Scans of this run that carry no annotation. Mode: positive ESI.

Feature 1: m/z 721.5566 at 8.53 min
59.0611|47 / 216.9216|7 / 347.2850|3 / 397.2751|100 / 397.4074|3 /
444.1909|3

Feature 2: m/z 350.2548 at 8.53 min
59.0408|7 / 61.0098|10 / 61.0358|4 / 87.0655|44 / 87.1105|4 /
115.0558|6 / 115.0948|100 / 128.9459|5 / 136.0639|6 / 143.0916|9 /
171.1216|62 / 171.2050|3 / 186.1402|3 / 203.1249|18 / 203.1673|4 /
300.9798|4 / 347.7176|6

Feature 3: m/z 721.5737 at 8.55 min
59.0617|33 / 347.2965|8 / 397.2750|77 / 397.4363|3 / 721.5760|100

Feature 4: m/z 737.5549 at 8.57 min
43.9474|3 / 59.0612|7 / 73.0687|4 / 175.1324|7 / 176.9381|3 /
196.9907|3 / 257.8068|3 / 295.0807|6 / 301.2635|3 / 357.2178|3 /
404.0344|3 / 408.0193|3 / 413.2526|9 / 439.8630|3 / 445.7372|3 /
453.4587|3 / 465.8208|7 / 523.4058|3 / 650.8053|3 / 652.1694|3 /
717.4737|3 / 737.5637|100

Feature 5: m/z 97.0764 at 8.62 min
40.9285|8 / 42.0343|28 / 56.0501|100 / 97.0788|66

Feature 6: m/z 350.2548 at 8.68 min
42.9062|6 / 56.0451|16 / 59.0620|10 / 62.0226|10 / 87.0627|21 /
115.0590|12 / 115.0909|100 / 115.1561|8 / 116.1382|7 / 117.0743|10 /
120.8757|5 / 170.1297|6 / 171.1199|15 / 184.0376|7 / 186.0532|17 /
225.2601|10 / 248.9896|7 / 275.9143|6 / 293.7591|5 / 341.9581|5

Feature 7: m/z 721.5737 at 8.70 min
59.0601|47 / 91.1227|2 / 174.1616|2 / 264.2332|6 / 397.2737|55 /
397.4627|2 / 637.0771|2 / 721.5770|100

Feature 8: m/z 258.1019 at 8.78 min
58.9938|3 / 80.0506|10 / 87.9164|3 / 93.0565|9 / 106.0651|100 /
133.0084|5 / 168.0467|13 / 169.0912|6 / 186.0525|9 / 191.9682|5 /
198.0770|11 / 201.1811|3 / 205.1931|5 / 241.1708|12 / 258.0992|45

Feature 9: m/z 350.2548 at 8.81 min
56.0514|11 / 59.0315|19 / 87.0646|69 / 103.0588|10 / 104.1147|6 /
115.0586|13 / 115.0952|100 / 117.0705|34 / 135.1377|4 / 168.8880|6 /
171.1180|8 / 176.0006|4 / 189.2212|6 / 227.1901|6 / 234.1566|4 /
248.8031|4 / 258.7675|5 / 270.7990|8 / 290.1113|9 / 305.1542|7

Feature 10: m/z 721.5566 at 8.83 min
59.0597|100 / 120.9997|6 / 284.2669|3 / 302.9845|4 / 342.0432|3 /
347.2892|12 / 358.7828|4 / 397.2719|73 / 397.3620|4 / 398.2172|6 /
591.1367|6

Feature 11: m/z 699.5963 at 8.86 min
57.0653|50 / 69.0666|84 / 70.9980|12 / 71.0879|31 / 73.0284|40 /
85.0972|90 / 85.1120|33 / 89.0061|17 / 97.0980|96 / 99.1134|65 /
104.9985|100 / 111.1197|35 / 129.1031|12 / 155.1725|13 / 183.9371|17 /
183.9812|12 / 199.1414|12 / 204.0297|35 / 220.8168|11 / 245.7959|16 /
321.3947|15 / 352.8354|26 / 352.8776|12 / 357.2744|13 / 410.9416|12 /
413.0211|16 / 429.2877|53 / 449.8926|14 / 619.4230|13 / 621.2281|12

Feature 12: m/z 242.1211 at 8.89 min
78.0317|4 / 78.9863|18 / 79.0165|6 / 80.0502|11 / 93.0579|16 /
106.0639|100 / 120.0746|3 / 121.0853|5 / 146.0395|6 / 150.0368|13 /
178.0648|8 / 182.0536|10 / 198.0813|7 / 214.0919|17 / 214.1203|5 /
242.1223|30

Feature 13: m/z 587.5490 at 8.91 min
45.0040|3 / 79.0704|2 / 80.9457|3 / 101.0916|11 / 195.8157|3 /
230.0354|2 / 276.2483|2 / 289.8833|3 / 302.2951|3 / 351.7890|2 /
401.2745|2 / 418.3054|3 / 422.0318|2 / 460.0135|2 / 465.4390|2 /
467.8726|2 / 469.0887|3 / 470.8195|3 / 519.8820|2 / 563.4265|2 /
574.0012|2 / 580.4180|2 / 587.5421|100

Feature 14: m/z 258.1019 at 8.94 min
59.9862|6 / 73.0602|18 / 93.0576|41 / 104.1021|38 / 104.1373|6 /
106.0661|100 / 116.9692|11 / 117.0065|6 / 135.0332|15 / 137.0045|11 /
137.0239|10 / 168.0528|15 / 186.0565|96 / 191.8014|4 / 207.1062|5 /
209.9269|9 / 220.0559|8 / 222.0760|7 / 230.1288|6 / 236.8369|10 /
240.0842|15 / 240.1418|6 / 241.2503|4

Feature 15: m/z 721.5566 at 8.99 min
59.0609|100 / 111.8889|4 / 262.9385|7 / 278.3088|3 / 347.2941|8 /
347.3386|4 / 353.7546|4 / 397.2728|41 / 397.3468|4 / 398.2688|6

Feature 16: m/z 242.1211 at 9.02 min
91.0256|9 / 93.0620|4 / 106.0655|100 / 107.0784|8 / 109.0148|3 /
150.0378|32 / 168.0433|4 / 198.0942|9 / 214.0919|5 / 242.1195|19

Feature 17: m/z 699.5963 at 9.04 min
48.9366|8 / 67.9719|9 / 71.0873|45 / 85.1073|13 / 97.1034|20 /
104.9952|72 / 123.0114|52 / 123.0716|13 / 167.1900|12 / 183.1274|9 /
208.0359|8 / 211.7697|8 / 231.0995|9 / 266.2849|9 / 315.3018|11 /
351.1539|18 / 376.9153|11 / 403.8307|10 / 429.3109|100 / 429.4032|11 /
430.3982|8 / 457.9425|11 / 468.0074|9 / 559.9558|9 / 582.3569|11 /
583.6604|8 / 607.6036|9 / 611.4725|13 / 667.2317|22 / 674.8064|10

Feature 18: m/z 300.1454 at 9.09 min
45.0335|8 / 71.0848|3 / 72.0795|6 / 78.0397|7 / 89.0682|5 /
93.0564|22 / 106.0639|100 / 108.0941|3 / 191.1682|4 / 198.2157|6 /
204.1185|4 / 210.0413|4 / 210.0858|3 / 210.1429|8 / 210.1772|7 /
270.0900|10 / 272.0753|6 / 282.1319|29 / 300.1432|76

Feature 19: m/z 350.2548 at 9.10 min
55.0633|6 / 59.0292|12 / 87.0632|53 / 87.0934|10 / 89.0377|55 /
99.9000|6 / 115.0927|100 / 115.1411|13 / 117.0683|7 / 128.0853|11 /
143.0860|20 / 164.0712|14 / 166.8788|7 / 168.2165|6 / 171.0803|12 /
171.1258|96 / 171.2094|6 / 180.1475|9 / 189.1233|7 / 227.2612|10 /
254.8681|10 / 263.1842|7 / 264.7894|6 / 266.7184|7 / 328.3830|7 /
344.1287|6

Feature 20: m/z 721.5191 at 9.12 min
59.0606|100 / 347.2872|6 / 397.2721|30 / 397.3656|3 / 398.2816|3 /
462.3469|5 / 510.6695|4 / 551.3195|5 / 662.8436|8

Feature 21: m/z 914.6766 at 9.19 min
69.0509|9 / 80.0384|7 / 140.0736|9 / 241.7500|7 / 245.1484|12 /
281.1867|6 / 309.2777|13 / 314.2569|6 / 324.9077|6 / 332.9575|6 /
365.3737|5 / 367.2831|5 / 417.3137|14 / 457.2912|5 / 472.0840|5 /
485.0972|6 / 501.1426|5 / 516.4981|6 / 532.1468|6 / 561.9425|5 /
612.9243|6 / 637.8594|6 / 640.6769|5 / 666.3130|6 / 680.0534|5 /
701.6424|5 / 702.0515|5 / 718.7957|9 / 767.2693|5 / 827.7889|7 /
840.6368|5 / 842.1358|5 / 860.2338|5 / 870.4421|9 / 879.7158|9 /
914.6782|100

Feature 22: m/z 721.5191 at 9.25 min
59.0604|100 / 397.0560|3 / 397.2779|39 / 607.4022|4

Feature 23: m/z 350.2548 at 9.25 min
40.9578|6 / 59.0330|31 / 61.0584|6 / 89.0405|11 / 115.0911|100 /
115.1221|18 / 115.1462|6 / 115.9777|18 / 116.0886|10 / 143.0888|44 /
161.0701|25 / 171.1236|69 / 187.0815|7 / 199.1028|5 / 215.9278|7 /
252.2387|5 / 255.0184|6 / 292.0683|5

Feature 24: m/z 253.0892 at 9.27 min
42.0379|5 / 59.0624|100 / 116.9663|59 / 116.9986|15 / 136.1808|5 /
148.8229|10 / 196.0860|8 / 211.0672|15 / 211.0935|7

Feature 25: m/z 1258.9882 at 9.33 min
347.2243|7 / 524.4998|31 / 524.6249|5 / 525.4991|20 / 536.4818|6 /
538.5231|100 / 539.5281|8 / 552.5373|25 / 552.6066|7 / 553.6028|4 /
744.7990|9 / 1117.8193|3 / 1126.8206|6 / 1133.4996|3 / 1160.7013|5

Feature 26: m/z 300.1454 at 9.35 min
45.0352|9 / 87.0627|6 / 93.0567|13 / 106.0635|100 / 107.0634|3 /
108.9845|3 / 137.0136|7 / 168.0416|6 / 177.0684|7 / 225.0776|9 /
236.0829|5 / 282.1207|17

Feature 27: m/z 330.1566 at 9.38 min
55.0533|25 / 73.0553|8 / 106.0649|27 / 107.0626|10 / 107.0985|5 /
136.1075|12 / 178.1252|7 / 186.0558|100 / 186.1012|7 / 207.0242|7 /
207.0641|6 / 215.8338|5 / 260.1258|6 / 271.9734|13 / 296.1467|5 /
301.9974|6 / 305.1919|12

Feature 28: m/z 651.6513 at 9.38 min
45.0473|34 / 47.0702|4 / 52.9788|4 / 58.0839|5 / 59.0614|100 /
60.0546|9 / 117.0979|7 / 117.1310|4 / 138.8349|3 / 148.8813|7 /
157.1697|4 / 177.1146|12 / 183.9057|3 / 260.8228|3 / 309.2273|3 /
310.2968|5 / 327.0729|3 / 396.3858|3 / 400.9043|4 / 416.2049|3 /
460.9392|3 / 487.2844|7 / 514.1102|3 / 560.2010|3 / 580.9005|3 /
586.5795|4 / 587.1500|3

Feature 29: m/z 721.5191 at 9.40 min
59.0606|100 / 139.0857|4 / 146.1408|5 / 216.9263|6 / 327.2065|4 /
347.3067|7 / 397.2701|45 / 398.8977|9 / 401.1573|5 / 551.3156|6 /
573.5814|4 / 663.4666|5

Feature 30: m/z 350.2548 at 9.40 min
59.0345|38 / 87.0639|41 / 89.0436|8 / 110.0911|8 / 115.0918|100 /
115.1300|13 / 117.0707|42 / 142.8226|8 / 171.1175|69 / 190.8164|10 /
204.7572|8 / 224.1798|39 / 224.2258|14 / 228.8468|10 / 267.2813|8 /
280.8119|17 / 295.8897|9 / 308.7072|8 / 343.7877|8

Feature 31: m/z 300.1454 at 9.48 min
45.0421|2 / 57.0316|9 / 59.0285|13 / 86.9546|2 / 89.0611|9 /
93.0557|9 / 106.0645|71 / 119.0031|2 / 123.1128|3 / 130.0183|2 /
177.0160|3 / 180.0371|3 / 201.1563|3 / 208.0626|6 / 214.1352|5 /
219.0828|2 / 236.0904|14 / 258.2881|2 / 270.0785|7 / 270.1156|4 /
282.1162|3 / 282.1498|3 / 285.3424|2 / 300.1453|100

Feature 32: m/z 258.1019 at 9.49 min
58.0676|4 / 80.0486|12 / 93.0556|25 / 106.0656|100 / 133.0173|13 /
168.0556|6 / 186.0589|20 / 216.1186|4 / 240.0818|5

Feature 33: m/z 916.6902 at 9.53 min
78.0748|1 / 172.8762|1 / 189.1932|1 / 270.8430|1 / 288.9169|2 /
311.2481|3 / 311.3001|1 / 311.3525|1 / 395.8555|1 / 409.7856|1 /
425.4436|1 / 429.9084|1 / 435.4550|1 / 461.8831|2 / 463.4240|2 /
474.8545|1 / 491.4764|2 / 505.4254|2 / 523.3041|1 / 524.8607|1 /
571.7892|1 / 602.3525|2 / 638.0017|1 / 739.6057|1 / 748.8051|1 /
818.4947|1 / 846.4105|1 / 896.7518|1 / 910.3605|1 / 911.1932|1 /
916.6868|100

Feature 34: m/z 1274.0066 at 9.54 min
187.0693|6 / 538.5182|100 / 539.5261|74 / 540.3248|4 / 540.5236|4 /
552.5344|79 / 552.6420|7 / 553.5400|44 / 566.5612|9 / 567.5303|4 /
637.5262|5 / 827.4221|3

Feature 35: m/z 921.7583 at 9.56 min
42.0306|4 / 45.0456|100 / 46.0436|9 / 59.0601|95 / 136.8648|3 /
295.1111|3 / 480.2494|6 / 547.7773|4 / 577.8473|4

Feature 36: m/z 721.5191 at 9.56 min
59.0594|100 / 321.3026|4 / 397.2696|58 / 505.2657|7 / 708.0161|3

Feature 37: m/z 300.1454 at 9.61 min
43.0559|4 / 45.0346|11 / 87.0618|5 / 93.0557|21 / 106.0657|100 /
108.9792|9 / 115.0954|5 / 121.0157|6 / 165.0392|8 / 175.0645|7 /
185.0413|5 / 194.0434|4 / 228.0627|4 / 232.0863|8 / 239.9667|5 /
243.1717|4 / 258.1075|8 / 282.1337|14 / 300.1427|100

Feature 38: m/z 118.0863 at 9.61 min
58.0658|100 / 59.0759|12 / 83.0885|6 / 85.0133|9 / 118.0844|50

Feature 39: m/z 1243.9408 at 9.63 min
225.2353|3 / 276.0033|3 / 344.1586|4 / 392.8625|5 / 509.4604|20 /
509.5487|4 / 513.9907|6 / 523.4727|100 / 525.4775|4 / 537.4974|16 /
655.8312|4 / 1198.8744|5

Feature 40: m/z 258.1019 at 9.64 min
44.9971|3 / 45.0343|9 / 55.0529|13 / 55.0767|5 / 56.9264|4 /
73.0695|7 / 93.0564|38 / 106.0651|100 / 106.1217|7 / 106.9438|3 /
108.0754|5 / 127.0708|3 / 148.0559|6 / 151.0246|10 / 168.0503|12 /
185.9289|5 / 186.0581|11 / 216.0576|9 / 225.1906|10 / 258.0987|57

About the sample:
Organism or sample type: Mus musculus
This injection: method: Q-TOF positive mode, MS/MS, CSH column
Dataset: Metabolomics Workbench ST000321 - GNPS - Effects of LGG on current drinkers gut metabolism
Keywords: Metabolomics Workbench, ST000321, Metabolomics
Accession: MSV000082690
